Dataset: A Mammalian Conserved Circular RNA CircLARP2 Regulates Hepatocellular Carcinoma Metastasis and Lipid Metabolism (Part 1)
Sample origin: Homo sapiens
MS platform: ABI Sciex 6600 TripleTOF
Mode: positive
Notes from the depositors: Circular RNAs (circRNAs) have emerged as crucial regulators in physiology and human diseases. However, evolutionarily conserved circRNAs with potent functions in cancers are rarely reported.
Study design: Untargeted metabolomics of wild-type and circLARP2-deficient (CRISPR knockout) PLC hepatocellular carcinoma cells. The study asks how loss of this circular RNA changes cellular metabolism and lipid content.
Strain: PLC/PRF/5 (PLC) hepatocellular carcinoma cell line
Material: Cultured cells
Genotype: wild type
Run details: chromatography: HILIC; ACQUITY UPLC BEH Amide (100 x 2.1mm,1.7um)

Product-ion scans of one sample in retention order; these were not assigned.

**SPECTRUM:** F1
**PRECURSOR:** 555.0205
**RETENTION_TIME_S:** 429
Peak: 206.0524 / 200
Peak: 213.1236 / 200
Peak: 227.1027 / 200
Peak: 289.0096 / 599
Peak: 306.9727 / 200
Peak: 310.9568 / 200
Peak: 310.9940 / 400
Peak: 329.2045 / 599
Peak: 329.2351 / 400
Peak: 390.9521 / 999
Peak: 537.2880 / 200
Peak: 555.0177 / 599
END

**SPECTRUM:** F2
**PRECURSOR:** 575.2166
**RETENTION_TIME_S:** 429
Peak: 70.0609 / 27
Peak: 86.0946 / 14
Peak: 309.1011 / 14
Peak: 309.1283 / 27
Peak: 372.1349 / 14
Peak: 389.1454 / 14
Peak: 389.1731 / 14
Peak: 429.1254 / 27
Peak: 429.1429 / 55
Peak: 429.1720 / 41
Peak: 568.1780 / 41
Peak: 568.2216 / 27
Peak: 573.4188 / 27
Peak: 575.2137 / 999
END

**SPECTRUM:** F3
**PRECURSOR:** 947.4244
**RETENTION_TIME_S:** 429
Peak: 584.1523 / 96
Peak: 584.1727 / 96
Peak: 584.1998 / 48
Peak: 947.4200 / 999
END

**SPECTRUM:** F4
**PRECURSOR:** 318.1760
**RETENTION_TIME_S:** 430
Peak: 60.0523 / 333
Peak: 70.0598 / 333
Peak: 112.0783 / 333
Peak: 130.0460 / 333
Peak: 130.0828 / 666
Peak: 172.0967 / 333
Peak: 172.1096 / 999
Peak: 186.0776 / 333
Peak: 189.1244 / 333
Peak: 190.0861 / 333
Peak: 193.0853 / 333
Peak: 196.0903 / 333
Peak: 198.9698 / 333
Peak: 238.1245 / 666
END

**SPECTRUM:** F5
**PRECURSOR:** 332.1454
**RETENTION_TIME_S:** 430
Peak: 70.0633 / 999
Peak: 70.0704 / 749
Peak: 74.0591 / 500
Peak: 105.0339 / 250
Peak: 112.0783 / 250
Peak: 126.0864 / 250
Peak: 134.0440 / 250
Peak: 199.1105 / 250
Peak: 217.0579 / 250
Peak: 227.1494 / 250
Peak: 235.0962 / 250
Peak: 245.0766 / 250
END

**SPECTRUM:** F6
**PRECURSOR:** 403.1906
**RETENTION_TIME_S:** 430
Peak: 46.0630 / 151
Peak: 70.0704 / 454
Peak: 84.0468 / 151
Peak: 100.0355 / 151
Peak: 100.0552 / 303
Peak: 102.0555 / 303
Peak: 116.0643 / 303
Peak: 158.0853 / 303
Peak: 175.1147 / 606
Peak: 215.1080 / 303
Peak: 232.1515 / 303
Peak: 269.1205 / 303
Peak: 288.2076 / 303
Peak: 403.1857 / 999
END

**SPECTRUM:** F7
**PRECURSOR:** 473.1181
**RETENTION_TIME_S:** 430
Peak: 70.0668 / 351
Peak: 166.0580 / 176
Peak: 184.0703 / 703
Peak: 187.1161 / 176
Peak: 226.0748 / 176
Peak: 246.0323 / 351
Peak: 264.1025 / 351
Peak: 270.1057 / 176
Peak: 336.1144 / 176
Peak: 344.0752 / 999
Peak: 359.1171 / 176
Peak: 456.1023 / 176
Peak: 456.1413 / 703
END

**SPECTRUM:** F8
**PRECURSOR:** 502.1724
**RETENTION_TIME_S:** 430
Peak: 70.0657 / 333
Peak: 195.0350 / 333
Peak: 312.1078 / 333
Peak: 382.1144 / 999
Peak: 382.1501 / 666
Peak: 397.1168 / 333
Peak: 415.1321 / 999
Peak: 415.1493 / 999
Peak: 415.1665 / 666
Peak: 484.1640 / 999
Peak: 484.1764 / 333
END

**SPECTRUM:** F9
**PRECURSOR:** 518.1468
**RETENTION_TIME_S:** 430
Peak: 368.2121 / 132
Peak: 500.1340 / 132
Peak: 500.1685 / 264
Peak: 518.1528 / 999
END

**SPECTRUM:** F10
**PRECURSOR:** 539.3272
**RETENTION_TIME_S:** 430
Peak: 294.1470 / 500
Peak: 539.3259 / 999
END

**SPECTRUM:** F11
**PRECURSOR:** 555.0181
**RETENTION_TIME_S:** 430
Peak: 255.1501 / 136
Peak: 289.0073 / 409
Peak: 310.9743 / 136
Peak: 329.1945 / 136
Peak: 329.2072 / 272
Peak: 390.9550 / 999
Peak: 489.2544 / 136
Peak: 555.0212 / 409
END

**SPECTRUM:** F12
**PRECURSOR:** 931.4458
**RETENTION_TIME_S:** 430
Peak: 928.5746 / 999
Peak: 928.6260 / 999
END

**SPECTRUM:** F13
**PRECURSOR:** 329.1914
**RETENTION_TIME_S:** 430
Peak: 70.0633 / 323
Peak: 84.0545 / 215
Peak: 98.9800 / 323
Peak: 98.9898 / 323
Peak: 112.0812 / 323
Peak: 112.0857 / 323
Peak: 134.0667 / 215
Peak: 136.0869 / 430
Peak: 151.0918 / 215
Peak: 157.1079 / 215
Peak: 173.0936 / 430
Peak: 197.1089 / 999
Peak: 237.1301 / 323
Peak: 312.1673 / 430
END

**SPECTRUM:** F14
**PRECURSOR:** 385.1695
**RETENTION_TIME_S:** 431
Peak: 70.0656 / 500
Peak: 116.0688 / 250
Peak: 134.0195 / 500
Peak: 134.0309 / 999
Peak: 136.0607 / 749
Peak: 173.0880 / 749
Peak: 254.1476 / 250
Peak: 270.0849 / 250
Peak: 270.1080 / 500
END

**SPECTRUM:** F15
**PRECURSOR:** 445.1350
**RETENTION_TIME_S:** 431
Peak: 70.0645 / 333
Peak: 73.0455 / 333
Peak: 123.0500 / 333
Peak: 147.0735 / 333
Peak: 184.0741 / 333
Peak: 225.0237 / 333
Peak: 225.0827 / 333
Peak: 243.0854 / 333
Peak: 259.0728 / 666
Peak: 262.1558 / 333
Peak: 290.1216 / 333
Peak: 325.1276 / 333
Peak: 341.0114 / 666
Peak: 445.1339 / 999
END

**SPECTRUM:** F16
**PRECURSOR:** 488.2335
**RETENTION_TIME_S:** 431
Peak: 84.0764 / 333
Peak: 129.0990 / 333
Peak: 147.1093 / 333
Peak: 209.1218 / 333
Peak: 222.0278 / 333
Peak: 227.1323 / 333
Peak: 244.1535 / 999
Peak: 258.1102 / 333
Peak: 268.0311 / 666
Peak: 268.0426 / 666
Peak: 368.0960 / 333
Peak: 471.0876 / 666
Peak: 471.1211 / 999
END

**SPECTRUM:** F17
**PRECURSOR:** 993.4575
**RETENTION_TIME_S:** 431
Peak: 488.1328 / 53
Peak: 608.2933 / 53
Peak: 993.4510 / 999
END

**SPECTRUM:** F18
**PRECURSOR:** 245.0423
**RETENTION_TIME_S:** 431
Peak: 41.0380 / 42
Peak: 69.0344 / 72
Peak: 70.0633 / 999
Peak: 97.0255 / 959
END

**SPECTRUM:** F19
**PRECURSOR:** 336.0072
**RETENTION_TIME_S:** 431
Peak: 106.0473 / 999
END

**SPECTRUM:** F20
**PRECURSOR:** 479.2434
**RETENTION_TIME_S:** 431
Peak: 70.0621 / 48
Peak: 126.0580 / 48
Peak: 138.0530 / 97
Peak: 144.0693 / 97
Peak: 148.0585 / 48
Peak: 157.0763 / 48
Peak: 157.1080 / 48
Peak: 158.0800 / 48
Peak: 169.0575 / 48
Peak: 175.1147 / 97
Peak: 235.0940 / 145
Peak: 276.1648 / 999
Peak: 342.1776 / 97
Peak: 359.2024 / 97
END

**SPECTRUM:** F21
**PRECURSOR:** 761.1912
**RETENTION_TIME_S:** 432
Peak: 298.0473 / 199
Peak: 352.0844 / 66
Peak: 370.0831 / 66
Peak: 473.1090 / 329
Peak: 473.1304 / 199
Peak: 527.1285 / 132
Peak: 602.1331 / 199
Peak: 602.1573 / 265
Peak: 602.1849 / 132
Peak: 632.1245 / 132
Peak: 632.1669 / 132
Peak: 686.1423 / 132
Peak: 686.1974 / 132
Peak: 761.1957 / 999
END

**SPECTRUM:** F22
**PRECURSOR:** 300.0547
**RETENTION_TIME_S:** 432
Peak: 74.0021 / 333
Peak: 85.0339 / 333
Peak: 85.0416 / 333
Peak: 94.0096 / 333
Peak: 112.0395 / 666
Peak: 122.0078 / 333
Peak: 122.0233 / 333
Peak: 124.0167 / 333
Peak: 130.0474 / 999
Peak: 131.0396 / 666
Peak: 131.0493 / 666
Peak: 136.0590 / 333
Peak: 145.0575 / 333
Peak: 177.0350 / 666
END

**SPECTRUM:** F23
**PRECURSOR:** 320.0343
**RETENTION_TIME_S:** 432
Peak: 97.0282 / 500
Peak: 141.9986 / 500
Peak: 167.0317 / 250
Peak: 199.9837 / 250
Peak: 201.0343 / 749
Peak: 230.9880 / 250
Peak: 232.9956 / 250
Peak: 263.0209 / 250
Peak: 275.0144 / 999
END

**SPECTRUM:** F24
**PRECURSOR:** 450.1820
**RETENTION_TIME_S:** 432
Peak: 70.0620 / 328
Peak: 84.0403 / 328
Peak: 126.0484 / 492
Peak: 126.0578 / 656
Peak: 138.0528 / 164
Peak: 143.0455 / 164
Peak: 146.9780 / 164
Peak: 171.0455 / 328
Peak: 185.0533 / 164
Peak: 195.0387 / 164
Peak: 204.0883 / 328
Peak: 206.0563 / 999
Peak: 230.0726 / 328
Peak: 247.1022 / 492
END

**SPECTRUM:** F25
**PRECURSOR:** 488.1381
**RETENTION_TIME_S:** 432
Peak: 86.0945 / 89
Peak: 129.1021 / 267
Peak: 147.1058 / 89
Peak: 186.1196 / 89
Peak: 222.0318 / 89
Peak: 244.1445 / 89
Peak: 244.1643 / 267
Peak: 268.0217 / 89
Peak: 351.0591 / 89
Peak: 368.0957 / 89
Peak: 373.2088 / 89
Peak: 374.0753 / 89
Peak: 471.1116 / 267
Peak: 488.1449 / 999
END

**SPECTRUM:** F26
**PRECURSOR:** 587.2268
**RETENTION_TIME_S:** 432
Peak: 288.9831 / 500
Peak: 304.9692 / 500
Peak: 342.9991 / 500
Peak: 383.0705 / 500
Peak: 426.9737 / 500
Peak: 467.1974 / 500
Peak: 486.1815 / 999
Peak: 570.2630 / 500
END

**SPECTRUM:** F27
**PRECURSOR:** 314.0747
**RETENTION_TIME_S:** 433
Peak: 212.1072 / 999
END

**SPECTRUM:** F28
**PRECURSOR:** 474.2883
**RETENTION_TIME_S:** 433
Peak: 70.0597 / 103
Peak: 143.1194 / 103
Peak: 189.1532 / 103
Peak: 189.1686 / 103
Peak: 199.1242 / 103
Peak: 354.1278 / 103
Peak: 457.1377 / 103
Peak: 457.1648 / 103
Peak: 474.2951 / 999
END

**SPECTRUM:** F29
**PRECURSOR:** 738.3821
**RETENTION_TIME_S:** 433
Peak: 385.2463 / 999
Peak: 494.0366 / 999
Peak: 719.9785 / 999
END

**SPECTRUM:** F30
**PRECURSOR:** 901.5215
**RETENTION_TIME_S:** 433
Peak: 609.2497 / 37
Peak: 610.2109 / 37
Peak: 738.3703 / 18
Peak: 898.6514 / 18
Peak: 898.6978 / 18
Peak: 901.5182 / 999
END

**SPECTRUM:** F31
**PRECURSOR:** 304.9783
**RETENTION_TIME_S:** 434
Peak: 84.0404 / 500
Peak: 84.0791 / 999
Peak: 97.0325 / 500
Peak: 129.1038 / 500
Peak: 141.0693 / 500
Peak: 143.0809 / 500
Peak: 159.0745 / 500
END

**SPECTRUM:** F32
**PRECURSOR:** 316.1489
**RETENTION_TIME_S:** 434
Peak: 70.0645 / 999
END

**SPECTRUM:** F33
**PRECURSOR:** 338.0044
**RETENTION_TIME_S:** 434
Peak: 40.9606 / 666
Peak: 57.0653 / 333
Peak: 69.0694 / 999
Peak: 95.0823 / 333
Peak: 97.0269 / 333
Peak: 97.0629 / 333
Peak: 97.0975 / 666
Peak: 108.0493 / 333
Peak: 111.1134 / 333
Peak: 121.0954 / 333
Peak: 121.1047 / 333
Peak: 126.0596 / 333
Peak: 128.1062 / 333
END

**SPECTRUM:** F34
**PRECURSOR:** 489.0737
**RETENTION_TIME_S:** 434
Peak: 97.0297 / 999
Peak: 129.0974 / 85
Peak: 194.9958 / 85
Peak: 213.0048 / 169
Peak: 213.0171 / 85
Peak: 245.1361 / 85
Peak: 289.0050 / 85
END

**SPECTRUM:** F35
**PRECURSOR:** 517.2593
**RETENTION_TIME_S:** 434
Peak: 70.0668 / 250
Peak: 84.0739 / 250
Peak: 127.0793 / 250
Peak: 129.0910 / 749
Peak: 129.1006 / 999
Peak: 185.0898 / 500
Peak: 200.1390 / 500
Peak: 200.1549 / 500
Peak: 228.1374 / 250
Peak: 256.1342 / 250
Peak: 262.1309 / 500
Peak: 262.1468 / 749
Peak: 262.1604 / 250
Peak: 314.1543 / 250
END

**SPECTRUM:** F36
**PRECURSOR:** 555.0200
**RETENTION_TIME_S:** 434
Peak: 161.1263 / 333
Peak: 164.9264 / 333
Peak: 289.0026 / 999
Peak: 310.9867 / 666
Peak: 312.1376 / 333
Peak: 329.1970 / 333
Peak: 390.9467 / 999
Peak: 440.1938 / 333
END

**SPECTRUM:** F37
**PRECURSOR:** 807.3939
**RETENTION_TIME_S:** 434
Peak: 359.1438 / 200
Peak: 449.2200 / 200
Peak: 555.3060 / 200
Peak: 557.2582 / 999
Peak: 557.2781 / 200
Peak: 653.3638 / 200
Peak: 789.3541 / 200
END

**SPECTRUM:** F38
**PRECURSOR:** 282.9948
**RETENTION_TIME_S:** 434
Peak: 45.0303 / 999
Peak: 89.0613 / 999
Peak: 97.0228 / 999
END

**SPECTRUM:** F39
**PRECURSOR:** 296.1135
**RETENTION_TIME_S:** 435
Peak: 56.0487 / 500
Peak: 74.0204 / 250
Peak: 87.0373 / 250
Peak: 101.0572 / 250
Peak: 102.0470 / 749
Peak: 102.0569 / 999
Peak: 149.0211 / 250
END

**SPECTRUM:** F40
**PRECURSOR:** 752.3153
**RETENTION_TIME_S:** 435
Peak: 735.2933 / 43
Peak: 752.3090 / 999
END

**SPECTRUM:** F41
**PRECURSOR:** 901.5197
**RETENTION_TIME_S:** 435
Peak: 610.2258 / 999
Peak: 610.2535 / 999
Peak: 766.0656 / 999
Peak: 810.1097 / 999
Peak: 810.1457 / 999
END

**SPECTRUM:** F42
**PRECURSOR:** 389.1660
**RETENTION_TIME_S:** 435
Peak: 70.0669 / 999
Peak: 123.0610 / 250
Peak: 134.0473 / 250
Peak: 159.0781 / 250
Peak: 171.1102 / 250
Peak: 175.1129 / 250
Peak: 185.0861 / 250
Peak: 191.0716 / 250
Peak: 199.1027 / 250
Peak: 238.1116 / 250
Peak: 240.8581 / 250
Peak: 241.2901 / 500
Peak: 241.8056 / 500
Peak: 244.1471 / 500
END

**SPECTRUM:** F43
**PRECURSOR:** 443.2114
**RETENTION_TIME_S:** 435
Peak: 70.0645 / 666
Peak: 199.1007 / 333
Peak: 199.1186 / 333
Peak: 217.1222 / 666
Peak: 227.0881 / 333
Peak: 284.1120 / 333
Peak: 296.0953 / 333
Peak: 310.1424 / 333
Peak: 328.1323 / 333
Peak: 328.1552 / 999
END

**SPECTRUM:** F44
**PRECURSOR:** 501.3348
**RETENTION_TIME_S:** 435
Peak: 70.0622 / 999
Peak: 71.0703 / 333
Peak: 84.0752 / 666
Peak: 127.0856 / 333
Peak: 129.1071 / 666
Peak: 141.1028 / 333
Peak: 203.0921 / 333
Peak: 235.1049 / 333
Peak: 235.1179 / 333
Peak: 242.1619 / 666
Peak: 257.1271 / 333
Peak: 317.1328 / 333
Peak: 337.2155 / 333
Peak: 501.3386 / 999
END

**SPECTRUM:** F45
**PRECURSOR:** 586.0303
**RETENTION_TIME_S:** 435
Peak: 142.9499 / 76
Peak: 222.9209 / 152
Peak: 238.9776 / 380
Peak: 256.9919 / 152
Peak: 318.9347 / 380
Peak: 336.9240 / 152
Peak: 336.9446 / 378
Peak: 336.9678 / 304
Peak: 432.9448 / 152
Peak: 472.0034 / 999
Peak: 472.0431 / 150
Peak: 568.0145 / 378
Peak: 568.0580 / 152
Peak: 586.0291 / 304
END

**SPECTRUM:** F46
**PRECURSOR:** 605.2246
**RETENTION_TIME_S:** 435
Peak: 70.0669 / 500
Peak: 459.1627 / 500
Peak: 587.1931 / 500
Peak: 596.7971 / 999
Peak: 603.3271 / 500
END

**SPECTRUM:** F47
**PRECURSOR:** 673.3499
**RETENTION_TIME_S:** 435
Peak: 70.0622 / 42
Peak: 97.0311 / 42
Peak: 136.0625 / 169
Peak: 184.0609 / 42
Peak: 232.0660 / 42
Peak: 232.0788 / 127
Peak: 428.0320 / 169
Peak: 428.0524 / 210
Peak: 435.7181 / 84
Peak: 501.3228 / 84
Peak: 524.0393 / 126
Peak: 524.0683 / 999
Peak: 542.0775 / 169
Peak: 673.3564 / 663
END

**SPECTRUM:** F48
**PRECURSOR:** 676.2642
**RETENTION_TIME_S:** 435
Peak: 86.0921 / 93
Peak: 250.1070 / 93
Peak: 530.1853 / 93
Peak: 564.0695 / 93
Peak: 673.3017 / 93
Peak: 676.2584 / 999
END

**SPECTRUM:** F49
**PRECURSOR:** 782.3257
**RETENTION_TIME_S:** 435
Peak: 781.9063 / 201
Peak: 782.2050 / 201
Peak: 782.3229 / 999
Peak: 782.4251 / 201
Peak: 782.4565 / 201
END

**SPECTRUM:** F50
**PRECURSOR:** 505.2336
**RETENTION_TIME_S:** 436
Peak: 70.0680 / 208
Peak: 226.1171 / 104
Peak: 252.0887 / 104
Peak: 258.1487 / 104
Peak: 286.1502 / 208
Peak: 345.2049 / 104
Peak: 359.1518 / 104
Peak: 373.1903 / 104
Peak: 391.2052 / 104
Peak: 416.2266 / 208
Peak: 488.1890 / 312
Peak: 488.2107 / 417
Peak: 488.2386 / 520
Peak: 505.2286 / 999
END

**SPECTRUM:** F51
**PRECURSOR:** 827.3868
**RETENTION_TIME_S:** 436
Peak: 564.0493 / 33
Peak: 810.3295 / 33
Peak: 810.3574 / 33
Peak: 827.3950 / 999
END

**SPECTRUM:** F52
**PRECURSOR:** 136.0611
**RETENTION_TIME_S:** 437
Peak: 82.0364 / 250
Peak: 92.0202 / 250
Peak: 92.0297 / 250
Peak: 94.0370 / 250
Peak: 119.0291 / 999
END

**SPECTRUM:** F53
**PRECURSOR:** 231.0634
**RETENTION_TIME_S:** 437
Peak: 70.0680 / 999
END

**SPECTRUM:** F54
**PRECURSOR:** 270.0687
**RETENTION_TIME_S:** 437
Peak: 71.0844 / 999
Peak: 110.0671 / 999
Peak: 155.0382 / 999
Peak: 169.0466 / 999
END

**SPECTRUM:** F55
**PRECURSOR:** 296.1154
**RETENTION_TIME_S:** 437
Peak: 56.0476 / 666
Peak: 75.0260 / 333
Peak: 87.0425 / 333
Peak: 102.0541 / 999
Peak: 184.0742 / 999
END

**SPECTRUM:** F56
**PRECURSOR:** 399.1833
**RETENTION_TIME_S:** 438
Peak: 56.0487 / 171
Peak: 61.0056 / 43
Peak: 70.0633 / 322
Peak: 97.0241 / 740
Peak: 102.0583 / 412
Peak: 103.0217 / 43
Peak: 116.0719 / 86
Peak: 136.0624 / 776
Peak: 173.0900 / 129
Peak: 199.1125 / 214
Peak: 227.0985 / 129
Peak: 250.1024 / 999
Peak: 284.1190 / 86
Peak: 298.0885 / 86
END

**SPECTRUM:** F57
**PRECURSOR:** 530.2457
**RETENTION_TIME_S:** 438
Peak: 70.0692 / 401
Peak: 72.0771 / 201
Peak: 86.0946 / 201
Peak: 97.0297 / 602
Peak: 98.0275 / 201
Peak: 123.0485 / 201
Peak: 124.0497 / 201
Peak: 136.0624 / 201
Peak: 185.0879 / 201
Peak: 213.0847 / 201
Peak: 227.1006 / 401
Peak: 227.1091 / 201
Peak: 248.1108 / 201
Peak: 530.2401 / 999
END

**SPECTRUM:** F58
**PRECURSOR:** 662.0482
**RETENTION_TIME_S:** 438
Peak: 235.0962 / 999
Peak: 540.0735 / 999
END

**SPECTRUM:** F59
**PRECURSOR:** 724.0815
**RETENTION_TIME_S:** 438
Peak: 136.0640 / 749
Peak: 250.0736 / 250
Peak: 250.1024 / 500
Peak: 487.9964 / 999
Peak: 488.0181 / 500
Peak: 488.0367 / 250
Peak: 542.0445 / 250
Peak: 564.0324 / 250
Peak: 564.0525 / 250
Peak: 583.9794 / 500
Peak: 584.0031 / 250
Peak: 584.0269 / 500
Peak: 584.0676 / 500
Peak: 602.0228 / 993
END

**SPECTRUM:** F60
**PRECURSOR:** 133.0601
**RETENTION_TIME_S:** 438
Peak: 44.0503 / 999
Peak: 70.0668 / 999
END

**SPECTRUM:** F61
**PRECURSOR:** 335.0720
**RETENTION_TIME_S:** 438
Peak: 81.0315 / 132
Peak: 85.0275 / 32
Peak: 97.0297 / 32
Peak: 98.9814 / 999
Peak: 99.0457 / 40
Peak: 109.0258 / 131
Peak: 123.0579 / 93
Peak: 145.0475 / 40
Peak: 163.0567 / 40
Peak: 173.0197 / 126
Peak: 261.0308 / 40
Peak: 261.0422 / 52
END

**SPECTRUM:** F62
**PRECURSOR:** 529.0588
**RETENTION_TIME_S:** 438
Peak: 97.0283 / 999
Peak: 123.0563 / 498
Peak: 136.0575 / 47
Peak: 211.0486 / 47
Peak: 415.0262 / 71
END

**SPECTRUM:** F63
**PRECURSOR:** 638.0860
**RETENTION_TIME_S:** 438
Peak: 97.0297 / 186
Peak: 136.0624 / 464
Peak: 138.0513 / 186
Peak: 186.0604 / 186
Peak: 186.0795 / 186
Peak: 193.0423 / 186
Peak: 204.0865 / 371
Peak: 232.0701 / 371
Peak: 328.1041 / 186
Peak: 348.0696 / 186
Peak: 426.0775 / 186
Peak: 428.0202 / 186
Peak: 524.0519 / 999
Peak: 638.0774 / 371
END

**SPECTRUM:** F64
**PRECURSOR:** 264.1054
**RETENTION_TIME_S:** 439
Peak: 61.0079 / 500
Peak: 68.0513 / 500
Peak: 70.0645 / 500
Peak: 76.0360 / 500
Peak: 78.0402 / 500
Peak: 81.0669 / 500
Peak: 83.0476 / 500
Peak: 84.0417 / 500
Peak: 85.0288 / 500
Peak: 86.0894 / 500
Peak: 96.0411 / 500
Peak: 174.0508 / 999
Peak: 186.9643 / 999
Peak: 186.9777 / 999
END

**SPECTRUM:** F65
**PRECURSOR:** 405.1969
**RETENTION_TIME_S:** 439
Peak: 84.0842 / 111
Peak: 97.0283 / 999
Peak: 102.0597 / 78
Peak: 129.1006 / 122
Peak: 130.0860 / 58
Peak: 147.1145 / 66
Peak: 176.9904 / 33
Peak: 258.1374 / 67
Peak: 405.2000 / 80
END

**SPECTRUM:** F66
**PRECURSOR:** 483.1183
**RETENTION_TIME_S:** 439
Peak: 84.0417 / 333
Peak: 109.0258 / 333
Peak: 138.0547 / 999
Peak: 154.0007 / 999
Peak: 168.0596 / 666
Peak: 176.0364 / 999
Peak: 177.0297 / 666
Peak: 178.0557 / 666
Peak: 211.0303 / 666
Peak: 231.0352 / 666
Peak: 354.0648 / 666
Peak: 354.0754 / 999
Peak: 354.0965 / 666
Peak: 408.0819 / 666
END

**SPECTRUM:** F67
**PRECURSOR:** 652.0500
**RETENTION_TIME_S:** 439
Peak: 97.0269 / 52
Peak: 177.1101 / 52
Peak: 204.0845 / 52
Peak: 205.0855 / 52
Peak: 222.9019 / 52
Peak: 248.0843 / 104
Peak: 248.0975 / 52
Peak: 350.9858 / 156
Peak: 368.9999 / 104
Peak: 448.9699 / 999
Peak: 500.0303 / 104
Peak: 501.0490 / 104
Peak: 501.0678 / 104
Peak: 652.0499 / 208
END

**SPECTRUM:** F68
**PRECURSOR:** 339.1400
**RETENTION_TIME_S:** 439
Peak: 57.0674 / 146
Peak: 69.0753 / 146
Peak: 81.0669 / 146
Peak: 84.0816 / 146
Peak: 96.0384 / 146
Peak: 96.0990 / 146
Peak: 98.0637 / 292
Peak: 126.0470 / 292
Peak: 126.0548 / 292
Peak: 136.0542 / 731
Peak: 136.1198 / 146
Peak: 138.0530 / 999
Peak: 138.0662 / 292
Peak: 168.0651 / 292
END

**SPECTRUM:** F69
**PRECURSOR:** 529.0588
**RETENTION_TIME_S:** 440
Peak: 80.0416 / 34
Peak: 97.0269 / 929
Peak: 106.0314 / 34
Peak: 123.0563 / 999
Peak: 193.0521 / 103
Peak: 219.0791 / 34
Peak: 222.9061 / 34
Peak: 222.9250 / 34
Peak: 249.0436 / 34
Peak: 258.1374 / 34
Peak: 347.0323 / 34
Peak: 415.0262 / 69
Peak: 415.0434 / 69
Peak: 448.9520 / 34
END

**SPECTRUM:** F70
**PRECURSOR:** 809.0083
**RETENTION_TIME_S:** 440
Peak: 97.0283 / 420
Peak: 136.0657 / 52
Peak: 227.0626 / 93
Peak: 232.0873 / 39
Peak: 274.9751 / 192
Peak: 292.9938 / 130
Peak: 307.0369 / 142
Peak: 405.0020 / 999
Peak: 428.0406 / 52
Peak: 484.9684 / 401
Peak: 501.0238 / 65
Peak: 524.0552 / 52
Peak: 711.0334 / 52
Peak: 809.0059 / 265
END

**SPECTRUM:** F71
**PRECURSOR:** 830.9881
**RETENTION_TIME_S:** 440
Peak: 426.9975 / 999
Peak: 830.9801 / 154
END

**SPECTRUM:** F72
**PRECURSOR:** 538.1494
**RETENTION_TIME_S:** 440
Peak: 60.0414 / 47
Peak: 126.0533 / 189
Peak: 126.0627 / 94
Peak: 127.0349 / 47
Peak: 138.0613 / 236
Peak: 144.0659 / 141
Peak: 145.0509 / 47
Peak: 168.0651 / 141
Peak: 186.0757 / 330
Peak: 186.0892 / 189
Peak: 204.0946 / 999
Peak: 223.0530 / 47
Peak: 261.0286 / 47
Peak: 335.0744 / 236
END

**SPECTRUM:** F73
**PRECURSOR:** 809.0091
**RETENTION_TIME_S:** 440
Peak: 97.0269 / 345
Peak: 186.0757 / 30
Peak: 204.0845 / 56
Peak: 227.0711 / 65
Peak: 274.9612 / 104
Peak: 292.9842 / 93
Peak: 307.0345 / 108
Peak: 405.0162 / 999
Peak: 484.9777 / 321
Peak: 501.0238 / 60
Peak: 711.0072 / 51
Peak: 711.0372 / 30
END

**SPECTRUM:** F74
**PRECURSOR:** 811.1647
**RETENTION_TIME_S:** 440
Peak: 97.0255 / 59
Peak: 138.0530 / 59
Peak: 144.0659 / 44
Peak: 168.0560 / 44
Peak: 186.0796 / 157
Peak: 204.0845 / 999
Peak: 303.1417 / 44
Peak: 405.0106 / 129
Peak: 406.0010 / 59
Peak: 407.0096 / 89
Peak: 407.1542 / 59
Peak: 608.0891 / 44
END

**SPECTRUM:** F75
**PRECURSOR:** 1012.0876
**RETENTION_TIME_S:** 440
Peak: 168.0742 / 38
Peak: 186.0757 / 64
Peak: 204.0825 / 999
Peak: 405.0190 / 70
Peak: 405.0388 / 38
Peak: 484.9777 / 100
Peak: 608.1099 / 229
Peak: 809.0179 / 932
Peak: 1012.0873 / 38
END

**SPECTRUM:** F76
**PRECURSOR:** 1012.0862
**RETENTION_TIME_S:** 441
Peak: 97.0283 / 51
Peak: 138.0530 / 34
Peak: 168.0632 / 34
Peak: 186.0738 / 68
Peak: 204.0865 / 999
Peak: 405.0049 / 99
Peak: 484.9653 / 51
Peak: 484.9808 / 34
Peak: 608.0787 / 284
Peak: 696.9623 / 51
Peak: 809.0020 / 933
Peak: 1012.1008 / 68
END

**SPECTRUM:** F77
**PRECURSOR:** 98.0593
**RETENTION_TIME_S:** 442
Peak: 40.0279 / 999
Peak: 41.0389 / 500
Peak: 42.0415 / 999
Peak: 43.0543 / 999
Peak: 44.0111 / 500
Peak: 53.0383 / 999
Peak: 56.0497 / 500
Peak: 68.0467 / 500
Peak: 70.0280 / 500
END

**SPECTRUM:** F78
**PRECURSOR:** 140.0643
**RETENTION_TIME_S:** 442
Peak: 53.0342 / 333
Peak: 70.0656 / 333
Peak: 80.9720 / 333
Peak: 98.9800 / 999
END

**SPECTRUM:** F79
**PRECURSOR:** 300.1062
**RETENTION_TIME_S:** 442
Peak: 84.0391 / 666
Peak: 85.0249 / 333
Peak: 85.0404 / 333
Peak: 89.0586 / 333
Peak: 92.0121 / 333
Peak: 94.0070 / 333
Peak: 96.0452 / 666
Peak: 97.0241 / 666
Peak: 98.0553 / 333
Peak: 99.0527 / 333
Peak: 126.0548 / 999
Peak: 126.0659 / 666
Peak: 138.0596 / 999
Peak: 179.0283 / 666
END

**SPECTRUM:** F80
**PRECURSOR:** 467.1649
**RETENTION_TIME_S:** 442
Peak: 86.0933 / 333
Peak: 97.0241 / 333
Peak: 115.0402 / 333
Peak: 124.0372 / 333
Peak: 126.0595 / 666
Peak: 136.0362 / 333
Peak: 138.0629 / 999
Peak: 144.0659 / 666
Peak: 152.0658 / 333
Peak: 157.0551 / 333
Peak: 168.0541 / 666
Peak: 168.0668 / 666
Peak: 264.0705 / 666
Peak: 300.1056 / 666
END

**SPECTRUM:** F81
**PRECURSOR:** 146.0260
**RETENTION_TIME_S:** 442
Peak: 58.9910 / 999
END

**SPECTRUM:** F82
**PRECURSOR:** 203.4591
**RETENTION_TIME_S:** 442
Peak: 53.0332 / 250
Peak: 68.0467 / 250
Peak: 70.0621 / 999
Peak: 71.0619 / 500
Peak: 81.0302 / 749
Peak: 84.0481 / 500
Peak: 96.0466 / 999
Peak: 96.0535 / 500
Peak: 97.0228 / 500
Peak: 98.0581 / 999
Peak: 116.0689 / 749
Peak: 126.0564 / 500
Peak: 138.0546 / 749
Peak: 144.0659 / 999
END

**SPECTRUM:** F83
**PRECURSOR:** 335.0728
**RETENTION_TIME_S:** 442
Peak: 80.9746 / 34
Peak: 81.0315 / 131
Peak: 98.9814 / 999
Peak: 109.0302 / 132
Peak: 127.0412 / 33
Peak: 163.0603 / 44
Peak: 173.0215 / 66
Peak: 261.0308 / 47
END

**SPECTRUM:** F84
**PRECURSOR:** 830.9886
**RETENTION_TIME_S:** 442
Peak: 426.9916 / 999
Peak: 831.0002 / 149
END

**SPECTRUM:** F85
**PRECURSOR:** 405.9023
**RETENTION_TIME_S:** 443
Peak: 84.0842 / 107
Peak: 97.0270 / 999
Peak: 98.0359 / 739
Peak: 114.0401 / 107
Peak: 131.0913 / 107
Peak: 136.0658 / 214
Peak: 137.0642 / 107
Peak: 144.0559 / 107
Peak: 176.9979 / 107
Peak: 186.0700 / 107
Peak: 186.0815 / 107
Peak: 194.0943 / 107
Peak: 228.0611 / 107
Peak: 258.1443 / 107
END

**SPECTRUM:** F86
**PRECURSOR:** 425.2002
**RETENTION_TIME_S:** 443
Peak: 70.0633 / 268
Peak: 84.0456 / 201
Peak: 96.0398 / 67
Peak: 98.0623 / 134
Peak: 116.0659 / 67
Peak: 126.0454 / 134
Peak: 126.0565 / 335
Peak: 138.0547 / 201
Peak: 144.0542 / 134
Peak: 168.0633 / 134
Peak: 186.0758 / 268
Peak: 204.0705 / 134
Peak: 213.0828 / 132
Peak: 213.1177 / 999
END

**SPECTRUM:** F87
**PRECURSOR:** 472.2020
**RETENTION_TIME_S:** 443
Peak: 70.0586 / 500
Peak: 116.0644 / 250
Peak: 129.1023 / 749
Peak: 178.0614 / 250
Peak: 178.0802 / 250
Peak: 231.0951 / 250
Peak: 242.0984 / 250
Peak: 242.1116 / 500
Peak: 318.1321 / 250
Peak: 339.1096 / 250
Peak: 357.1494 / 999
Peak: 375.1367 / 250
Peak: 472.2018 / 749
END

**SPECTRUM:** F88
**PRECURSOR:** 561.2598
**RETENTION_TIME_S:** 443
Peak: 407.2167 / 999
END

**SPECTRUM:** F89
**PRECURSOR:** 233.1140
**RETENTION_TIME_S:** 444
Peak: 56.0445 / 500
Peak: 60.0447 / 500
Peak: 69.0309 / 500
Peak: 82.0288 / 500
Peak: 84.0417 / 999
Peak: 85.0405 / 500
Peak: 86.0060 / 999
Peak: 86.0595 / 500
Peak: 87.0465 / 500
Peak: 100.0370 / 500
Peak: 102.0584 / 999
Peak: 161.0818 / 999
Peak: 162.0857 / 999
Peak: 170.0805 / 999
END

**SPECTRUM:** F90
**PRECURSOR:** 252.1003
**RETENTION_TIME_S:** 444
Peak: 56.0466 / 200
Peak: 59.0493 / 400
Peak: 81.0391 / 200
Peak: 83.0630 / 400
Peak: 84.0392 / 400
Peak: 85.0249 / 200
Peak: 87.0308 / 200
Peak: 93.0435 / 200
Peak: 94.0643 / 200
Peak: 97.0228 / 200
Peak: 97.0311 / 200
Peak: 98.0595 / 200
Peak: 102.0527 / 200
Peak: 110.0701 / 999
END

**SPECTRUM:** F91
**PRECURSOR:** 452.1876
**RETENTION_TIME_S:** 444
Peak: 74.0555 / 333
Peak: 84.0443 / 666
Peak: 89.0573 / 333
Peak: 98.0637 / 333
Peak: 126.0486 / 666
Peak: 127.0397 / 333
Peak: 136.0641 / 666
Peak: 138.0613 / 666
Peak: 144.0660 / 666
Peak: 148.0569 / 666
Peak: 186.0681 / 666
Peak: 186.0835 / 666
Peak: 204.0906 / 666
Peak: 249.1057 / 999
END
